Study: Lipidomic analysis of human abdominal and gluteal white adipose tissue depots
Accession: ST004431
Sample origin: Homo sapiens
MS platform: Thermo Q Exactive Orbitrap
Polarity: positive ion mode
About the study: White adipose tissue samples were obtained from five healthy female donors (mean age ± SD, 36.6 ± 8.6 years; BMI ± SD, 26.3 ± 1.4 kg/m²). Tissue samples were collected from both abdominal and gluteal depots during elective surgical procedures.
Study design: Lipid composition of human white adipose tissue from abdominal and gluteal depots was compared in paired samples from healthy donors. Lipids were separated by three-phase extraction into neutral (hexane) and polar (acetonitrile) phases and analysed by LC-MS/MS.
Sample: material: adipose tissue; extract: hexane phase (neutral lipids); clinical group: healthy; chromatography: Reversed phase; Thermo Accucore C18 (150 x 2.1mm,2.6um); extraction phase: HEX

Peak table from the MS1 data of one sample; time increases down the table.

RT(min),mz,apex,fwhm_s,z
6.51,754.6545,5.9e4,21,-
6.56,508.4588,3.3e5,51,-
6.56,294.8793,7.7e4,109,-
6.56,399.3481,7.5e4,51,-
6.60,280.2359,8.3e4,579,-
6.60,344.2439,6.6e4,75,-
6.65,447.3845,6.0e5,11,-
6.65,294.2412,1.0e5,69,-
6.65,257.1002,1.0e5,197,-
6.65,304.1552,5.4e4,27,-
6.69,365.2785,9.5e4,54,-
6.69,407.3145,8.1e4,43,-
6.69,454.8666,7.4e4,54,-
6.69,422.8827,7.2e4,85,-
6.69,528.4281,6.4e4,24,-
6.69,354.8954,6.3e4,27,-
6.73,266.1734,2.2e5,64,-
6.73,566.4094,1.2e5,11,-
6.73,989.7653,1.0e5,11,-
6.73,411.1201,7.4e4,72,-
6.73,396.9080,7.1e4,80,-
6.73,458.3494,6.8e4,21,-
6.73,486.3802,6.7e4,35,-
6.73,369.2644,6.7e4,24,-
6.78,257.1907,8.9e4,40,-
6.82,478.3905,1.1e6,56,1
6.82,338.3426,9.9e5,13,1
6.82,471.2887,3.8e5,32,1
6.82,400.4160,1.0e5,27,-
6.82,966.7988,8.4e4,35,-
6.82,269.1754,7.4e4,72,-
6.82,308.2803,7.2e4,80,-
6.87,327.2537,1.3e6,37,1
6.87,552.1984,1.1e6,32,1
6.87,446.3168,5.7e5,11,-
6.87,502.4117,3.8e5,45,1
6.87,424.3349,3.0e5,11,-
6.87,423.3277,1.7e5,13,-
6.87,277.1290,1.1e5,389,-
6.87,426.3953,8.1e4,19,-
6.87,627.5406,8.1e4,91,-
6.87,322.2725,7.6e4,51,-
6.87,363.2537,6.4e4,24,-
6.87,302.2333,6.2e4,40,-
6.87,795.7281,6.0e4,24,-
6.91,509.3256,1.5e6,29,1
6.91,530.4429,1.8e5,59,-
6.91,460.3648,1.6e5,163,-
6.91,561.3393,1.3e5,27,-
6.91,508.3684,1.0e5,13,-
6.91,881.7608,7.8e4,62,-
6.91,726.6250,7.3e4,118,-
6.91,499.0805,6.2e4,32,-
6.96,464.4323,3.4e5,51,1
6.96,326.3426,3.1e5,56,1
6.96,371.1020,1.4e5,42,-
6.96,612.1656,1.2e5,27,-
6.96,314.1476,1.2e5,331,-
6.96,412.8542,6.3e4,27,-
7.00,445.3329,1.8e5,29,-
7.00,265.2169,9.2e4,293,-
7.04,776.2344,8.0e5,13,1
7.04,971.7540,1.6e5,40,1
7.04,467.3148,1.5e5,29,-
7.09,710.4926,5.1e5,8,-
7.09,687.4164,4.0e5,8,-
7.09,340.3583,2.0e5,80,-
7.09,969.7393,1.3e5,16,1
7.09,964.7836,1.3e5,21,1
7.09,362.2910,7.2e4,226,-
7.09,767.6606,7.1e4,24,-
7.09,696.5791,6.9e4,42,-
7.09,325.2380,6.7e4,42,-
7.09,287.1494,6.6e4,19,-
7.09,478.8454,6.6e4,32,-
7.09,558.4746,6.5e4,11,-
7.09,322.1868,5.8e4,24,-
7.13,568.4590,5.2e5,11,-
7.13,403.3791,1.1e5,40,-
7.13,259.1332,9.2e4,325,-
7.13,686.4978,7.3e4,133,-
7.13,262.8886,7.1e4,74,-
7.13,641.8388,6.2e4,11,-
7.18,420.4060,3.6e5,45,1
7.18,894.8082,6.6e4,66,-
7.22,456.1420,8.0e4,154,-
7.22,740.6403,7.4e4,102,-
7.27,510.3569,3.4e5,21,1
7.27,469.2952,1.6e5,37,-
7.27,910.7162,9.9e4,16,-
7.27,334.8764,9.8e4,472,-
7.27,419.3527,8.4e4,11,-
7.27,454.2939,7.7e4,138,-
7.27,750.6264,7.1e4,202,-
7.27,901.8072,6.7e4,251,-
7.31,469.3029,1.4e5,29,-
7.31,536.4336,1.2e5,32,-
7.31,372.1369,1.1e5,480,-
7.31,931.6453,1.0e5,11,-
7.31,328.3583,7.8e4,223,-
